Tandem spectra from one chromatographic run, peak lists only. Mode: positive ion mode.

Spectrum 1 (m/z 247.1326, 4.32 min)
ions = {
    56.9460: 204,
    59.0530: 126,
    94.9961: 137,
    96.9730: 125,
    100.1400: 315,
    107.0220: 143,
    114.9870: 203,
    131.0630: 124,
    149.0850: 146,
    163.1470: 210,
    175.1070: 215,
    177.1660: 164,
    224.0680: 1000,
    229.1890: 203
}

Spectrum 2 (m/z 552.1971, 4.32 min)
ions = {
    221.0811: 604,
    222.0481: 239,
    222.9780: 401,
    224.9731: 584,
    226.0500: 177,
    227.0290: 381,
    239.0051: 1000,
    240.0410: 272,
    241.1091: 577,
    295.1420: 204,
    297.0040: 408,
    298.9460: 225,
    301.0740: 307,
    371.1920: 436
}

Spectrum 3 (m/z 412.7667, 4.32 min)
ions = {
    84.0560: 160,
    84.9690: 185,
    102.9651: 315,
    123.0311: 226,
    183.8830: 217,
    202.1190: 290,
    234.1471: 347,
    283.9650: 176,
    284.8311: 158,
    313.6891: 1000,
    323.7840: 212,
    363.6841: 424,
    364.0301: 198,
    380.2490: 146
}

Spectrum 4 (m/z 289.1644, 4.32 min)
ions = {
    54.9070: 54,
    56.9031: 79,
    90.9861: 1000,
    99.0940: 315,
    107.0400: 46,
    121.1150: 45,
    137.1110: 46,
    148.0750: 100,
    163.0060: 46,
    165.9930: 56,
    220.8591: 127,
    228.9110: 76,
    229.2531: 53,
    271.1171: 65
}

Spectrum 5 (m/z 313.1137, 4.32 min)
ions = {
    54.9410: 805,
    56.9940: 308,
    71.0761: 302,
    81.1001: 671,
    91.0760: 941,
    92.1070: 750,
    101.9861: 1000,
    121.0041: 522,
    123.1440: 496,
    139.0580: 685,
    148.9900: 803,
    203.1190: 734,
    225.1040: 358,
    226.0820: 871
}

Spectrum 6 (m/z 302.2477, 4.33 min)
ions = {
    56.9940: 37,
    57.9690: 37,
    71.0950: 29,
    81.0351: 43,
    99.0640: 1000,
    102.0451: 384,
    123.0740: 184,
    141.1130: 68,
    145.0370: 40,
    161.9611: 67,
    163.0091: 29,
    202.0560: 96,
    213.1420: 163,
    284.1880: 24
}

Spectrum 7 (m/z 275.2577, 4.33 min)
ions = {
    57.0620: 327,
    71.0730: 435,
    81.0840: 430,
    85.0090: 337,
    97.0630: 315,
    109.0020: 493,
    121.0060: 504,
    123.0400: 491,
    125.0221: 298,
    135.1091: 337,
    191.2320: 400,
    199.0271: 473,
    215.2600: 294,
    257.0581: 1000
}

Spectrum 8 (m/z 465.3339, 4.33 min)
ions = {
    102.0151: 294,
    122.8340: 109,
    211.1770: 103,
    217.0741: 118,
    224.0110: 105,
    343.6620: 142,
    344.0610: 204,
    346.9830: 105,
    360.0161: 238,
    361.1210: 595,
    362.0340: 1000,
    431.7610: 141,
    432.1690: 470,
    448.3340: 141
}

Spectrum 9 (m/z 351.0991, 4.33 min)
ions = {
    80.9701: 79,
    91.0180: 129,
    101.1251: 712,
    102.0611: 93,
    111.1230: 89,
    123.0700: 131,
    132.9590: 86,
    202.8990: 85,
    210.2121: 82,
    227.9940: 1000,
    231.0431: 93,
    251.1681: 78,
    315.1681: 75,
    333.1250: 75
}

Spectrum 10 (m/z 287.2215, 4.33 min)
ions = {
    57.0281: 237,
    69.0320: 948,
    81.0930: 170,
    99.0571: 1000,
    111.0260: 750,
    117.0280: 195,
    121.1501: 209,
    124.9350: 235,
    143.0560: 248,
    149.1191: 208,
    161.0120: 198,
    162.0541: 202,
    217.9131: 245,
    269.3220: 179
}

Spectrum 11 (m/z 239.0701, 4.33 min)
ions = {
    56.9881: 249,
    72.9560: 254,
    81.0860: 136,
    89.0980: 339,
    91.0451: 591,
    95.0311: 117,
    105.0310: 262,
    109.0620: 109,
    123.0320: 270,
    133.0421: 93,
    161.1040: 105,
    162.9890: 88,
    179.0911: 95,
    221.1241: 1000
}

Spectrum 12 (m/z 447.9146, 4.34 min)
ions = {
    73.0240: 143,
    90.9300: 264,
    99.0300: 1000,
    107.9371: 133,
    149.0961: 225,
    167.0890: 232,
    208.9500: 509,
    210.9360: 384,
    318.9980: 191,
    321.0280: 409,
    359.9991: 565,
    360.8510: 229,
    361.3481: 180,
    361.9231: 619
}

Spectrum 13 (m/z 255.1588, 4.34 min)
ions = {
    54.9051: 252,
    56.9810: 1000,
    68.9991: 561,
    71.0591: 482,
    81.1160: 194,
    83.0530: 478,
    97.0940: 186,
    99.0311: 273,
    107.0570: 235,
    108.9781: 236,
    111.0141: 316,
    121.1151: 191,
    123.1240: 354,
    237.1381: 310
}

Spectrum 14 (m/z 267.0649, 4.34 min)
ions = {
    56.9471: 481,
    80.9980: 127,
    82.9810: 149,
    84.9611: 919,
    95.0900: 179,
    98.8880: 351,
    109.0580: 186,
    123.0610: 116,
    193.2381: 137,
    203.0870: 107,
    225.9871: 368,
    244.0320: 683,
    249.0630: 282,
    267.0620: 1000
}

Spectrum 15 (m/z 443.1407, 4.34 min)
ions = {
    56.9291: 79,
    71.1021: 104,
    121.0920: 45,
    139.1021: 108,
    148.9910: 21,
    167.0620: 31,
    185.1320: 241,
    203.0370: 1000,
    221.0400: 35,
    222.0970: 24,
    239.0280: 24,
    240.0510: 31,
    315.2130: 22
}

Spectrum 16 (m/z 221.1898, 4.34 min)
ions = {
    57.0440: 36,
    57.9980: 59,
    73.0141: 1000,
    75.0181: 40,
    81.0171: 29,
    91.0601: 985,
    95.0270: 143,
    105.0730: 46,
    123.0730: 39,
    137.0140: 58,
    142.8770: 43,
    161.0970: 54,
    179.0350: 37,
    207.0040: 49
}

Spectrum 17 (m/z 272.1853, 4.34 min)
ions = {
    56.9000: 872,
    58.0580: 638,
    68.9820: 413,
    70.9880: 509,
    84.0070: 518,
    102.0931: 629,
    107.1210: 489,
    135.0290: 641,
    145.0090: 693,
    153.0420: 1000,
    164.0420: 986,
    175.0390: 397,
    202.0970: 418,
    230.1431: 436
}

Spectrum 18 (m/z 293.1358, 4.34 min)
ions = {
    56.9640: 113,
    57.9240: 121,
    58.9751: 98,
    80.9891: 126,
    101.0711: 1000,
    102.1100: 244,
    123.0690: 259,
    143.0891: 88,
    145.0961: 104,
    149.1300: 135,
    193.1271: 90,
    202.1310: 302,
    237.0461: 119,
    242.9881: 102
}

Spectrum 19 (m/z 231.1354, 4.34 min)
ions = {
    69.0130: 498,
    69.9520: 313,
    84.9580: 565,
    95.0810: 512,
    100.0860: 321,
    101.0440: 402,
    121.0560: 350,
    123.1270: 294,
    135.0630: 344,
    149.0930: 332,
    157.0561: 692,
    161.0221: 343,
    170.9920: 295,
    213.0980: 1000
}

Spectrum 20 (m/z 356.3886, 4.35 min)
ions = {
    56.9371: 235,
    69.0070: 111,
    70.9740: 127,
    72.9950: 665,
    74.0510: 174,
    91.0110: 1000,
    92.0900: 289,
    93.0830: 142,
    161.0991: 203,
    193.0320: 185,
    269.8670: 117,
    284.8411: 190,
    285.2891: 275,
    286.1120: 663
}

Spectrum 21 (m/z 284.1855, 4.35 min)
ions = {
    54.9470: 161,
    55.9351: 54,
    88.0100: 541,
    89.0421: 203,
    141.9921: 1000,
    143.0611: 998
}

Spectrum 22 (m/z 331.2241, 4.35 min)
ions = {
    72.9250: 70,
    81.0000: 58,
    86.9471: 42,
    90.8740: 43,
    98.9901: 1000,
    108.0120: 209,
    116.9460: 56,
    134.9561: 47,
    153.1541: 31,
    214.8600: 56,
    228.8510: 63,
    240.9950: 46,
    271.0030: 137,
    313.1300: 94
}

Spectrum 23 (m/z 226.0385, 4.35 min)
ions = {
    54.9281: 1000,
    56.9691: 27,
    69.0870: 23,
    73.0540: 207,
    83.0620: 516,
    84.9680: 98,
    90.9950: 102,
    107.1340: 23,
    121.0610: 30,
    123.0620: 28,
    209.1840: 36
}

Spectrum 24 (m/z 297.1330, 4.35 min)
ions = {
    55.0061: 321,
    57.0080: 200,
    69.0131: 88,
    73.0030: 228,
    80.9290: 110,
    83.0530: 65,
    90.9871: 122,
    93.1000: 76,
    97.0640: 85,
    224.9821: 302,
    226.0470: 149,
    227.0490: 1000,
    229.0081: 121,
    281.0160: 157
}

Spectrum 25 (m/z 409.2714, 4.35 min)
ions = {
    69.0710: 83,
    95.0230: 56,
    101.0900: 56,
    137.1061: 78,
    190.1390: 61,
    228.9541: 1000,
    270.8660: 658,
    271.2361: 320,
    275.9580: 58,
    307.2400: 65,
    348.9000: 91,
    349.2660: 73,
    352.0370: 66,
    366.2540: 86
}

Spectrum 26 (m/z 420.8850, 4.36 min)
ions = {
    74.0610: 179,
    80.9430: 274,
    91.0221: 546,
    141.1440: 236,
    172.1660: 222,
    203.0521: 385,
    216.7630: 303,
    217.1371: 526,
    223.1520: 231,
    226.7771: 551,
    232.1130: 222,
    313.6971: 185,
    334.9200: 166,
    420.8880: 1000
}

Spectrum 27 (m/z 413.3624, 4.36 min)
ions = {
    57.0040: 303,
    85.0720: 290,
    101.1081: 151,
    110.9820: 320,
    123.1131: 241,
    129.0800: 269,
    170.9830: 128,
    202.1500: 256,
    212.0661: 138,
    213.0180: 132,
    301.0410: 1000,
    313.1230: 288,
    336.3270: 114,
    363.6721: 267
}

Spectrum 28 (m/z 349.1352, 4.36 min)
ions = {
    56.9931: 90,
    59.0041: 39,
    71.0971: 46,
    91.0620: 71,
    99.0770: 35,
    119.1050: 80,
    146.9740: 1000,
    148.9421: 101,
    228.9991: 224,
    237.0950: 36,
    253.1150: 36,
    271.1480: 40,
    285.2350: 48,
    331.0710: 50
}

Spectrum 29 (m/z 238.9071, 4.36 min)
ions = {
    56.9940: 167,
    59.0240: 125,
    72.9801: 163,
    89.0311: 334,
    90.9430: 1000,
    92.9480: 101,
    105.0520: 295,
    109.0110: 136,
    123.0570: 209,
    133.0650: 139,
    148.9010: 113,
    163.0061: 133,
    179.0280: 95,
    221.1151: 949
}

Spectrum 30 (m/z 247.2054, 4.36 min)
ions = {
    80.8931: 98,
    84.9601: 85,
    86.0580: 89,
    90.9481: 79,
    100.1320: 231,
    109.1161: 86,
    121.0390: 135,
    135.0531: 81,
    140.0040: 84,
    168.0460: 91,
    177.1190: 128,
    219.0971: 214,
    223.9840: 1000,
    229.1490: 211
}

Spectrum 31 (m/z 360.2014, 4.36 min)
ions = {
    54.9140: 119,
    73.0350: 100,
    99.0490: 1000,
    99.9570: 360,
    100.9530: 163,
    102.0300: 285,
    105.0790: 83,
    115.0150: 133,
    142.1000: 398,
    162.9411: 492,
    227.1080: 106,
    259.9431: 110,
    288.9011: 91,
    342.2780: 86
}

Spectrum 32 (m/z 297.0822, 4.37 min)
ions = {
    54.9850: 467,
    56.9840: 347,
    87.1000: 453,
    98.9790: 426,
    139.9910: 333,
    163.9940: 224,
    193.0931: 257,
    226.0561: 721,
    226.9631: 1000,
    228.0370: 961,
    229.0940: 234,
    280.0031: 371,
    281.9150: 275,
    283.9910: 295
}

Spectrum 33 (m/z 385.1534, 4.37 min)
ions = {
    73.0490: 283,
    90.9840: 229,
    149.1041: 174,
    166.9720: 313,
    221.0471: 191,
    223.0800: 562,
    225.0140: 708,
    226.1330: 158,
    226.9771: 1000,
    228.9630: 182,
    240.8911: 334,
    245.9970: 360,
    297.0820: 199,
    299.1441: 237
}

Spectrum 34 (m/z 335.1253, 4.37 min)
ions = {
    56.9940: 359,
    85.0650: 411,
    90.9431: 385,
    111.1390: 331,
    148.9861: 839,
    150.0880: 329,
    164.0190: 355,
    195.1281: 1000,
    209.1550: 331,
    230.9140: 455,
    233.9800: 381,
    246.9271: 402,
    318.3380: 383,
    319.2390: 853
}

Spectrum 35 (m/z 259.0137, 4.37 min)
ions = {
    99.0280: 461,
    101.1390: 761,
    111.0650: 682,
    123.0831: 622,
    128.8831: 658,
    134.9990: 435,
    147.1140: 472,
    158.9620: 690,
    166.9051: 597,
    175.0991: 459,
    184.9100: 524,
    199.0990: 470,
    214.9771: 1000,
    241.0590: 482
}

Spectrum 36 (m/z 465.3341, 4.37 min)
ions = {
    83.0940: 299,
    136.9541: 506,
    166.1940: 361,
    229.1150: 306,
    320.0630: 420,
    338.2321: 325,
    355.2660: 518,
    363.8960: 1000,
    379.0520: 442,
    385.0991: 959,
    411.3051: 455,
    431.1330: 342,
    449.1090: 424,
    450.0000: 705
}

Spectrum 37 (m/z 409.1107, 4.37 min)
ions = {
    85.0110: 158,
    91.0620: 175,
    109.1390: 201,
    128.0060: 105,
    153.1220: 106,
    205.0660: 171,
    228.8800: 1000,
    270.9771: 550,
    271.3270: 105,
    272.7670: 154,
    296.2480: 158,
    309.0981: 147,
    311.1831: 274,
    340.8280: 109
}

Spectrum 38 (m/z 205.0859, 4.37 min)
ions = {
    54.9071: 671,
    84.9591: 245,
    86.0630: 630,
    88.0270: 523,
    97.0230: 185,
    100.0570: 1000,
    124.0361: 288,
    140.1400: 287,
    148.9710: 271,
    150.0770: 919,
    165.0220: 250,
    167.8870: 377,
    173.9180: 195,
    188.1050: 521
}

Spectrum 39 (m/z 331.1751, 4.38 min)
ions = {
    57.0260: 29,
    64.9380: 39,
    80.9861: 39,
    82.9841: 37,
    90.9930: 128,
    95.0011: 33,
    99.0120: 1000,
    107.9710: 216,
    117.0160: 43,
    132.8991: 37,
    148.9920: 30,
    150.0670: 50,
    174.9670: 46,
    203.1990: 57
}

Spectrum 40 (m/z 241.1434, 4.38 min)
ions = {
    54.9200: 639,
    57.0661: 1000,
    69.0001: 770,
    71.0000: 410,
    80.9900: 306,
    83.0500: 573,
    95.0840: 493,
    97.0840: 693,
    100.1170: 310,
    109.1141: 317,
    111.0880: 291,
    123.0080: 330,
    213.1500: 326,
    223.1120: 495
}

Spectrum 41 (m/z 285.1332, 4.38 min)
ions = {
    54.9411: 388,
    56.8940: 315,
    62.9360: 266,
    85.0351: 416,
    88.0450: 589,
    99.0320: 693,
    122.9720: 201,
    142.1460: 773,
    142.9931: 491,
    143.9990: 1000,
    159.8360: 478,
    160.9430: 221,
    215.9540: 218,
    268.9980: 664
}

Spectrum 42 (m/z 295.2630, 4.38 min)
ions = {
    56.9211: 52,
    72.9491: 218,
    91.0130: 225,
    123.1300: 30,
    225.0630: 1000,
    227.0610: 149
}

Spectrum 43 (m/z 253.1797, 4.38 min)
ions = {
    57.9940: 353,
    83.0081: 376,
    87.0720: 672,
    95.0610: 623,
    97.1350: 386,
    98.9460: 809,
    105.0550: 497,
    119.0951: 508,
    140.9780: 666,
    161.1610: 560,
    172.2231: 572,
    198.1020: 1000,
    207.8811: 362,
    236.2900: 562
}

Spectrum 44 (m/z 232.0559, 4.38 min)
ions = {
    56.9691: 175,
    90.8830: 203,
    98.9871: 330,
    104.8521: 158,
    109.0981: 113,
    111.1000: 118,
    148.0421: 159,
    150.1260: 194,
    179.1920: 147,
    193.9880: 153,
    204.1221: 1000,
    206.0011: 268,
    214.1310: 195,
    222.0471: 202
}

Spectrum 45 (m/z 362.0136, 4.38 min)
ions = {
    91.0100: 1000,
    101.9730: 116,
    103.0401: 84,
    164.1970: 85,
    173.0660: 154,
    177.1230: 108,
    197.9941: 87,
    202.1480: 93,
    220.8200: 247,
    221.1431: 106,
    226.0561: 87,
    228.9731: 105,
    334.0210: 109,
    344.0110: 83
}

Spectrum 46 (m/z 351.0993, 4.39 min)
ions = {
    56.9701: 548,
    80.9771: 643,
    85.0701: 459,
    90.9341: 694,
    98.9880: 1000,
    100.0240: 525,
    101.1280: 309,
    102.0380: 360,
    111.1130: 344,
    123.0480: 623,
    145.0290: 265,
    153.1890: 227,
    184.1470: 236,
    229.8480: 252
}

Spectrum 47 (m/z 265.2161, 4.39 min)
ions = {
    56.9110: 512,
    81.0100: 324,
    83.0831: 142,
    98.9041: 184,
    102.0581: 1000,
    109.0940: 240,
    135.1491: 163,
    143.0140: 192,
    144.9351: 642,
    159.1710: 142,
    177.0551: 292,
    193.1441: 170,
    202.1450: 254,
    204.9801: 184
}

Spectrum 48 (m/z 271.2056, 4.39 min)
ions = {
    56.9360: 444,
    70.9670: 353,
    81.0660: 475,
    83.0430: 224,
    88.0510: 556,
    95.0880: 331,
    100.9871: 225,
    108.9791: 334,
    129.9900: 400,
    135.1021: 266,
    142.0240: 1000,
    144.9950: 231,
    211.1280: 267,
    253.0570: 312
}

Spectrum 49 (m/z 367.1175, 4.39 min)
ions = {
    56.8980: 23,
    58.9330: 68,
    84.9930: 141,
    226.0050: 528,
    244.0570: 1000,
    261.8721: 49
}

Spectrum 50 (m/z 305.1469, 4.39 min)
ions = {
    54.9631: 71,
    72.9341: 60,
    87.9591: 66,
    99.0051: 1000,
    143.0960: 97,
    144.9200: 59,
    163.9091: 460,
    165.0130: 522,
    183.0541: 91,
    193.2020: 87,
    211.0301: 61,
    219.2440: 91,
    227.1780: 77,
    288.1511: 116
}

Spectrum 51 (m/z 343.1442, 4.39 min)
ions = {
    54.9740: 127,
    73.0110: 391,
    90.9950: 491,
    98.9861: 181,
    101.0370: 125,
    104.9840: 405,
    143.1480: 214,
    145.0690: 151,
    163.0970: 618,
    201.7940: 192,
    202.1671: 579,
    220.0240: 1000,
    324.9921: 109,
    343.1440: 534
}

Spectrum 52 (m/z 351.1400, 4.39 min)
ions = {
    56.9020: 160,
    81.0530: 65,
    90.9960: 353,
    101.0371: 554,
    159.0110: 59,
    184.1210: 71,
    193.2080: 127,
    210.2651: 55,
    220.9691: 65,
    228.0441: 1000,
    246.0401: 117,
    291.2780: 54,
    292.9940: 71,
    333.0901: 141
}

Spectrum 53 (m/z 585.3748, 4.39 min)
ions = {
    84.0071: 293,
    102.1391: 1000,
    122.8521: 152,
    184.1681: 480,
    201.9600: 351,
    283.9580: 405,
    284.2670: 573,
    324.1780: 100,
    341.3970: 109,
    385.1901: 475,
    402.4620: 86,
    431.1200: 96,
    485.1680: 189,
    485.5601: 134
}

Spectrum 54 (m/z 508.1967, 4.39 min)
ions = {
    185.2400: 125,
    225.8670: 183,
    226.1871: 171,
    244.0200: 1000,
    302.8951: 227,
    333.1840: 65,
    343.3220: 86,
    367.0621: 308,
    368.1900: 74,
    371.9720: 79,
    385.0481: 93,
    401.8940: 94,
    404.2020: 89,
    442.1060: 54
}

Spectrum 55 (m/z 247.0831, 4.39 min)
ions = {
    56.9870: 180,
    94.9870: 78,
    100.0911: 468,
    109.1490: 91,
    115.0310: 113,
    121.0110: 78,
    140.0880: 157,
    145.0961: 87,
    174.9380: 108,
    200.9660: 123,
    204.0881: 90,
    219.0700: 233,
    224.0380: 1000,
    229.2500: 279
}

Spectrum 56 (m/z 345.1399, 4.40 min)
ions = {
    62.0321: 90,
    98.9960: 256,
    102.0991: 1000,
    107.9380: 164,
    123.1000: 289,
    128.0791: 79,
    145.0441: 178,
    184.1620: 97,
    185.1280: 71,
    205.0360: 97,
    206.0540: 85,
    222.1611: 129,
    223.0981: 133,
    246.1570: 583
}

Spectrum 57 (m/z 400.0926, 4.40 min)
ions = {
    56.9780: 588,
    85.0740: 433,
    88.0530: 370,
    101.1271: 691,
    102.0981: 322,
    111.0590: 381,
    129.0190: 450,
    147.0630: 456,
    199.1150: 576,
    199.9061: 397,
    241.0821: 363,
    259.0790: 1000,
    300.0710: 315,
    349.2060: 358
}

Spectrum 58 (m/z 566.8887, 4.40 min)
ions = {
    90.9510: 212,
    158.8980: 164,
    226.9880: 1000,
    294.7480: 52,
    314.3650: 68,
    362.8690: 152,
    393.1770: 53,
    409.1720: 65,
    431.0020: 71,
    433.2990: 59,
    448.8030: 61,
    516.7250: 58,
    520.7560: 60,
    526.7800: 180
}

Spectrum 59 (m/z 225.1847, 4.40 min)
ions = {
    54.9680: 1000,
    57.0641: 65,
    68.9451: 105,
    79.0500: 169,
    81.0591: 468,
    93.1280: 48,
    95.0780: 84,
    97.1120: 48,
    99.0590: 70,
    104.9490: 802,
    123.1431: 44,
    147.0450: 142,
    165.0741: 47,
    197.2510: 67
}

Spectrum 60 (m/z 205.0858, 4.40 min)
ions = {
    54.9280: 542,
    57.0010: 474,
    72.9701: 774,
    81.0940: 590,
    95.1090: 1000,
    109.0700: 685,
    119.1260: 591,
    121.0580: 503,
    123.0070: 603,
    125.1041: 546,
    133.0500: 550,
    137.1091: 582,
    146.9721: 562,
    151.0340: 517
}

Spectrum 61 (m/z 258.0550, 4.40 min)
ions = {
    57.9370: 1000,
    70.9670: 108,
    81.0241: 128,
    84.0400: 92,
    95.0550: 173,
    100.0310: 168,
    104.0700: 109,
    104.9691: 141,
    123.0250: 624,
    144.9200: 97,
    199.1711: 103,
    202.0430: 114,
    216.0011: 138,
    230.2210: 379
}

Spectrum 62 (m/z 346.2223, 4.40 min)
ions = {
    56.9850: 363,
    80.9391: 618,
    85.0700: 358,
    91.0040: 306,
    99.0900: 303,
    102.0551: 1000,
    103.0910: 670,
    109.0991: 601,
    145.1030: 278,
    206.1080: 297,
    224.1461: 563,
    246.1081: 465,
    291.1021: 333,
    329.1581: 334
}

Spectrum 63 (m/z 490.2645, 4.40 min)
ions = {
    91.0351: 194,
    99.0261: 1000,
    103.1101: 116,
    123.1261: 146,
    176.8810: 181,
    186.0811: 115,
    212.8780: 151,
    246.1121: 477,
    348.8540: 164,
    401.9151: 201,
    412.3110: 123,
    419.0910: 122,
    461.7180: 134,
    471.6510: 118
}

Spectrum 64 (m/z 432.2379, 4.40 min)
ions = {
    88.9430: 41,
    91.0920: 108,
    99.0311: 240,
    119.1460: 1000,
    129.0150: 57,
    135.0870: 322,
    143.1080: 40,
    148.8110: 41,
    226.8300: 59,
    346.4210: 47,
    361.7971: 129,
    369.3280: 40,
    413.9550: 113,
    415.4331: 60
}

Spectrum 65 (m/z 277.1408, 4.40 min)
ions = {
    56.9790: 247,
    80.9950: 82,
    95.0981: 115,
    132.9950: 90,
    135.0770: 71,
    149.1000: 73,
    156.9250: 365,
    159.0660: 241,
    161.1120: 100,
    171.0751: 161,
    179.1881: 88,
    183.1481: 102,
    220.9810: 165,
    235.2070: 1000
}

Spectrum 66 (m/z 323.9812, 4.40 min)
ions = {
    58.9020: 549,
    86.9981: 214,
    97.0680: 176,
    100.9250: 322,
    102.0500: 179,
    115.1530: 387,
    121.0281: 195,
    123.0810: 189,
    144.9351: 344,
    158.8191: 188,
    182.8500: 1000,
    202.1561: 565,
    213.9431: 233,
    307.1930: 221
}

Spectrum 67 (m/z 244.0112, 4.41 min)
ions = {
    56.9821: 178,
    62.0340: 118,
    67.0100: 54,
    81.0441: 181,
    84.1141: 85,
    84.9850: 104,
    95.0860: 47,
    102.1001: 1000,
    123.1281: 327,
    128.0530: 48,
    143.0330: 86,
    145.1000: 107,
    193.1530: 159,
    202.1001: 285
}

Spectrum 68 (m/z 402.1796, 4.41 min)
ions = {
    73.0510: 181,
    99.0481: 1000,
    100.0430: 290,
    167.0330: 185,
    171.0610: 229,
    221.1301: 400,
    222.1301: 587,
    224.9440: 838,
    226.0160: 952,
    239.0600: 485,
    240.0760: 706,
    295.1080: 276,
    296.1071: 849,
    299.9150: 462
}

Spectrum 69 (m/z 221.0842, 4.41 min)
ions = {
    56.9690: 34,
    73.0201: 164,
    75.0201: 45,
    91.0540: 139,
    92.0040: 29,
    92.9730: 70,
    95.0650: 40,
    109.1090: 40,
    135.0731: 42,
    149.0320: 1000,
    176.8820: 29,
    177.2080: 30,
    205.0840: 67,
    209.1190: 67
}

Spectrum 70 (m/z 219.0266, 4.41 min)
ions = {
    77.0831: 185,
    95.0220: 1000,
    105.0680: 176,
    140.9821: 340
}

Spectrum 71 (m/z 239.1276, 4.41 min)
ions = {
    44.9001: 552,
    56.9890: 357,
    58.9660: 168,
    68.9340: 202,
    72.9890: 420,
    89.1201: 526,
    90.9950: 770,
    95.1120: 143,
    105.0291: 639,
    109.1090: 138,
    123.0250: 254,
    132.9950: 278,
    135.1261: 143,
    220.9861: 1000
}

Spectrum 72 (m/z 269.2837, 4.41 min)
ions = {
    54.9190: 257,
    56.9680: 84,
    69.1030: 50,
    70.9800: 29,
    81.0091: 51,
    83.1000: 47,
    85.0460: 42,
    95.0520: 24,
    97.0380: 40,
    99.0900: 1000,
    109.1220: 28,
    111.0730: 30,
    123.1140: 27,
    163.1561: 25
}

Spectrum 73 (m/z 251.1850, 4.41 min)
ions = {
    56.9230: 623,
    58.9721: 1000,
    60.0060: 531,
    88.9041: 129,
    98.9830: 229,
    100.9980: 316,
    139.9670: 124,
    148.9080: 133,
    149.9261: 308,
    168.0480: 194,
    195.8450: 394,
    196.2070: 301,
    228.8130: 267,
    235.0930: 544
}

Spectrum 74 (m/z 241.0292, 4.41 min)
ions = {
    58.0560: 95,
    80.9790: 74,
    84.9200: 91,
    85.9940: 613,
    88.1040: 76,
    114.0970: 277,
    123.0241: 148,
    126.1390: 443,
    157.9130: 1000,
    159.9390: 462,
    175.9440: 277,
    213.8950: 180,
    216.0620: 621,
    233.9531: 147
}

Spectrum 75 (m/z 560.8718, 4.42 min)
ions = {
    91.0670: 102,
    158.8570: 49,
    220.9841: 249,
    288.9950: 1000,
    306.9250: 36,
    351.7960: 35,
    356.7040: 52,
    357.2400: 37,
    366.6670: 34,
    424.8661: 103,
    436.8490: 31,
    444.8640: 42,
    451.4221: 33,
    510.8011: 68
}

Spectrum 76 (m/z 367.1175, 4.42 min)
ions = {
    59.0190: 84,
    68.9451: 51,
    84.9560: 100,
    101.0590: 1000,
    184.0370: 134,
    226.0670: 107,
    227.1200: 171,
    243.9790: 197,
    244.9620: 273,
    262.0220: 77,
    264.9831: 48,
    309.3191: 75,
    345.1901: 85,
    349.7450: 46
}

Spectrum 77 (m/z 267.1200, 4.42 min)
ions = {
    56.9571: 433,
    69.0320: 160,
    71.0420: 191,
    81.0960: 162,
    84.9260: 971,
    95.0430: 202,
    97.0731: 172,
    99.1230: 280,
    109.1340: 154,
    121.0520: 150,
    137.1460: 152,
    226.0110: 593,
    244.0031: 1000,
    249.1280: 282
}

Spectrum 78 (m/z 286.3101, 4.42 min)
ions = {
    56.9400: 1000,
    69.0430: 185,
    70.9240: 275,
    85.0570: 519,
    99.1020: 354,
    111.1131: 227,
    123.1441: 321,
    128.0450: 204,
    144.9340: 288,
    153.0090: 198,
    161.9370: 189,
    162.9791: 381,
    202.1620: 249,
    226.1200: 244
}

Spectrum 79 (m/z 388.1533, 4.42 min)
ions = {
    56.9530: 153,
    70.9240: 174,
    72.9220: 119,
    91.1011: 130,
    101.0571: 377,
    111.1050: 739,
    128.9910: 1000,
    147.0170: 690,
    226.0121: 182,
    226.9090: 188,
    241.1200: 222,
    247.0060: 121,
    285.0130: 142,
    355.0420: 144
}

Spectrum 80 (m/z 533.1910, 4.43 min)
ions = {
    72.9580: 289,
    90.9730: 227,
    148.9241: 232,
    167.0950: 349,
    168.0561: 215,
    221.1730: 554,
    222.0730: 496,
    225.0540: 1000,
    226.0461: 615,
    239.0900: 707,
    240.0610: 718,
    296.1100: 248,
    299.1291: 406,
    299.8931: 537
}

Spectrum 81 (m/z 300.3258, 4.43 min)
ions = {
    57.0070: 361,
    81.0641: 375,
    84.0631: 215,
    85.0311: 253,
    85.9700: 213,
    99.0430: 161,
    123.1140: 1000,
    143.0670: 521,
    158.9760: 528,
    193.0930: 395,
    202.2220: 911,
    216.0871: 808,
    250.0840: 367,
    282.1011: 205
}

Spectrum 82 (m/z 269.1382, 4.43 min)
ions = {
    54.9551: 394,
    56.9720: 360,
    68.9911: 53,
    70.9911: 244,
    95.0230: 80,
    98.0581: 51,
    99.1090: 1000,
    100.0070: 538,
    103.0801: 45,
    109.1150: 52,
    158.1540: 218,
    163.9750: 49,
    194.8611: 43,
    252.2950: 57
}

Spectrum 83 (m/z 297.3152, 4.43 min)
ions = {
    54.9341: 255,
    56.9790: 264,
    68.9951: 116,
    72.9820: 221,
    80.9730: 148,
    83.1140: 95,
    91.0580: 194,
    93.0620: 93,
    225.0760: 312,
    225.9760: 101,
    227.0320: 1000,
    229.0220: 118,
    280.9460: 127,
    283.0280: 151
}

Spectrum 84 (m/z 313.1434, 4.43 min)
ions = {
    56.9621: 416,
    71.0190: 258,
    91.0090: 816,
    92.0520: 444,
    102.0960: 1000,
    121.0520: 422,
    123.1540: 540,
    139.0850: 672,
    148.9120: 540,
    149.9730: 262,
    193.1440: 259,
    202.1030: 399,
    203.0040: 614,
    226.1451: 517
}

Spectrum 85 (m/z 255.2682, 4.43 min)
ions = {
    54.9990: 620,
    56.9660: 1000,
    69.0281: 663,
    70.9621: 528,
    80.9280: 407,
    83.0950: 546,
    85.0321: 547,
    97.0270: 438,
    98.9870: 464,
    111.1090: 386,
    114.0160: 322,
    121.0761: 384,
    199.1420: 337,
    227.1240: 334
}

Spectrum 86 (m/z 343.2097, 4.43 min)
ions = {
    73.0300: 419,
    81.0641: 218,
    91.0020: 391,
    99.0840: 162,
    102.1280: 136,
    105.0430: 657,
    123.1110: 473,
    124.9481: 156,
    142.8650: 200,
    144.9090: 134,
    163.0010: 1000,
    201.9830: 583,
    220.1160: 712,
    325.1580: 169
}

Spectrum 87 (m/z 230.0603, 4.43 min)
ions = {
    54.9680: 205,
    56.9900: 183,
    69.0310: 239,
    88.9280: 1000,
    100.0200: 899,
    101.0551: 674,
    106.9631: 199,
    107.9600: 187,
    109.0480: 275,
    148.0470: 266,
    184.0840: 184,
    195.2100: 205,
    201.9951: 549,
    212.0530: 477
}

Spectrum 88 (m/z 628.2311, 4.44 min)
ions = {
    72.9990: 486,
    148.9600: 368,
    222.9841: 886,
    224.9450: 505,
    227.0830: 1000,
    238.8430: 446,
    239.2890: 494,
    241.1801: 696,
    242.0670: 534,
    242.9980: 453,
    298.9631: 368,
    300.1050: 404,
    301.1440: 750,
    354.8410: 435
}

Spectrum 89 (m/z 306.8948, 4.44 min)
ions = {
    56.9461: 99,
    58.8940: 118,
    90.9910: 688,
    98.9280: 125,
    120.9680: 1000,
    123.1380: 107,
    136.9040: 148,
    148.9090: 203,
    170.8760: 271,
    213.1940: 189,
    247.1070: 129,
    279.1320: 102,
    289.1741: 177,
    289.7160: 121
}

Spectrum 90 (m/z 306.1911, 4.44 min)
ions = {
    57.0220: 73,
    69.0090: 42,
    72.9730: 77,
    98.9860: 1000,
    112.0041: 56,
    112.9371: 89,
    143.0171: 38,
    145.0111: 59,
    150.0560: 34,
    164.0590: 315,
    164.9680: 202,
    182.9740: 43,
    270.2350: 49,
    288.8780: 53
}

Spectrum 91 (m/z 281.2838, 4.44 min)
ions = {
    57.0310: 838,
    73.0100: 1000,
    91.0561: 832,
    109.0710: 402,
    111.0870: 449,
    123.0360: 386,
    134.9940: 377,
    149.0040: 533,
    149.9250: 337,
    150.9150: 374,
    263.0641: 333,
    265.0120: 562,
    266.7630: 456,
    267.1060: 676
}

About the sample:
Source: Homo sapiens
Mass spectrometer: Orbitrap Eclipse
Method: MS/MS in quadrupole linear ion trap
Material: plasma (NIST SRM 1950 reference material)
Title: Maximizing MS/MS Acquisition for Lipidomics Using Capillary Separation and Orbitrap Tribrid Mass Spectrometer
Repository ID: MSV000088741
